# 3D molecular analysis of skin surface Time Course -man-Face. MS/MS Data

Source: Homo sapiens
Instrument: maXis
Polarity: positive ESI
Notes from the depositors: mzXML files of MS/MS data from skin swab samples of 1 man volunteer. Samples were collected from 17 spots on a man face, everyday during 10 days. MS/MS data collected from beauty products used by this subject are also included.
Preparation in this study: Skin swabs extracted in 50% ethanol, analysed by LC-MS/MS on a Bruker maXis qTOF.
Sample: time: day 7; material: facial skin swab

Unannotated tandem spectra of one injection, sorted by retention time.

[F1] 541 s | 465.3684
465.369/100; 463.334/4; 463.303/3; 463.153/3; 456.823/3; 448.102/3; 430.920/3; 416.902/3; 399.264/3; 397.104/3; 386.295/3; 382.779/3; 362.926/3; 343.345/3; 330.150/3; 285.187/3; 235.066/3; 227.970/3; 226.946/3; 207.179/4; 159.967/3; 89.980/3

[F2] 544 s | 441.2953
441.296/100; 439.493/10; 439.318/6; 439.277/14; 439.227/11; 438.515/14; 438.499/9; 438.484/10; 436.906/7; 406.118/8; 387.215/12; 373.225/12; 371.163/8; 304.358/6; 256.296/12; 213.166/9; 142.941/12

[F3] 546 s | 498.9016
497.373/45; 496.809/12; 496.308/26; 495.776/16; 457.724/13; 431.936/14; 430.919/35; 363.936/12; 362.927/28; 306.165/13; 296.989/12; 296.930/14; 294.926/16; 271.175/14; 228.956/11; 227.956/13; 226.950/100; 224.983/11; 197.992/18; 189.020/11; 182.900/13; 158.967/11

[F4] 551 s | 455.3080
453.517/57; 453.355/57; 453.318/25; 453.250/42; 452.519/92; 445.680/57; 436.355/62; 415.275/48; 413.343/73; 353.103/57; 347.868/63; 341.884/60; 319.914/57; 312.915/32; 272.151/10; 228.272/82; 226.930/77; 185.931/22; 184.882/48; 181.008/100; 123.966/50

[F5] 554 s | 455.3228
453.522/35; 453.362/23; 453.232/34; 453.202/14; 452.521/100; 450.042/9; 438.460/22; 413.249/20; 410.143/20; 397.295/24; 388.878/9; 388.352/21; 387.208/19; 270.305/22; 239.847/20; 228.270/28; 226.953/24; 226.908/21; 201.119/28; 184.968/19; 119.944/30

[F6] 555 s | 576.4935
576.496/100; 574.822/10; 574.516/13; 574.382/15; 573.480/8; 573.445/19; 573.413/17; 561.558/8; 555.377/8; 474.002/11; 465.186/9; 447.437/11; 441.274/10; 384.674/7; 350.161/7; 308.005/8; 303.234/8; 289.763/8; 283.271/7; 215.860/7; 214.747/7; 164.909/7

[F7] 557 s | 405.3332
405.335/100; 403.325/25; 403.261/26; 403.201/33; 385.312/24; 373.119/21; 358.317/28; 337.925/25; 330.882/29; 296.953/27; 265.780/21; 226.951/27; 221.168/27; 165.198/4

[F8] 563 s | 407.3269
407.325/100; 405.704/15; 405.240/15; 351.320/24; 281.942/12; 227.994/7; 223.208/22; 221.179/25; 207.150/17; 200.950/23; 195.185/22

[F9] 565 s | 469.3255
469.327/100; 467.313/6; 467.279/6; 466.539/8; 466.509/6; 466.365/7; 462.695/6; 461.484/6; 432.338/6; 431.465/5; 426.169/6; 425.162/6; 424.183/6; 422.905/8; 421.318/6; 404.923/6; 358.293/6; 351.924/8; 287.143/8; 244.969/7; 226.956/7; 207.059/8

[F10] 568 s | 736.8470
734.984/51; 733.801/39; 733.672/37; 702.870/39; 702.857/54; 693.419/49; 669.921/64; 636.368/48; 529.430/33; 430.929/69; 430.894/47; 362.932/56; 325.318/38; 302.860/39; 299.201/40; 298.174/34; 285.927/44; 285.183/40; 284.978/44; 263.122/40; 226.949/100; 160.819/37

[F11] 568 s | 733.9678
731.576/37; 730.790/33; 730.564/24; 713.499/30; 706.483/24; 702.858/38; 669.452/45; 664.313/26; 635.871/28; 567.444/23; 566.891/56; 498.920/24; 430.907/100; 389.219/23; 381.355/24; 362.953/25; 362.921/26; 228.948/26; 226.945/50; 191.210/26; 158.967/41; 90.972/23

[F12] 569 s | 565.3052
563.519/21; 563.479/43; 563.365/17; 563.100/22; 514.714/19; 499.926/20; 431.921/22; 430.914/83; 430.318/18; 429.333/25; 363.913/30; 362.928/100; 340.225/22; 327.249/17; 300.147/23; 295.277/24; 294.938/90; 282.284/18; 277.217/26; 226.951/65; 208.149/28; 158.909/22

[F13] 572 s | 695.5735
695.573/61; 693.557/100; 693.465/48; 692.529/34; 691.915/44; 691.479/61; 669.962/42; 666.556/43; 653.441/48; 611.310/42; 556.864/46; 490.849/36; 488.862/40; 477.783/37; 465.379/62; 465.211/31; 430.903/43; 422.897/43; 311.291/41; 299.203/42; 230.940/36; 226.953/69

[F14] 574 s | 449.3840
447.438/28; 447.342/22; 412.315/33; 403.294/33; 385.303/29; 383.309/20; 381.294/24; 372.815/17; 350.795/15; 319.394/33; 313.210/21; 304.150/18; 299.214/33; 289.205/28; 283.114/26; 259.019/28; 229.886/18; 226.955/100; 188.982/24; 180.992/26; 107.969/22; 85.120/19

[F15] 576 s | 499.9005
497.406/8; 497.375/9; 497.335/8; 456.857/11; 439.469/10; 429.327/11; 367.178/7; 362.922/29; 294.930/17; 280.978/8; 250.253/9; 227.950/12; 226.951/100; 225.971/8; 222.270/9; 184.889/11; 184.822/11; 175.088/11; 158.963/11; 130.915/15; 103.070/11; 84.900/10
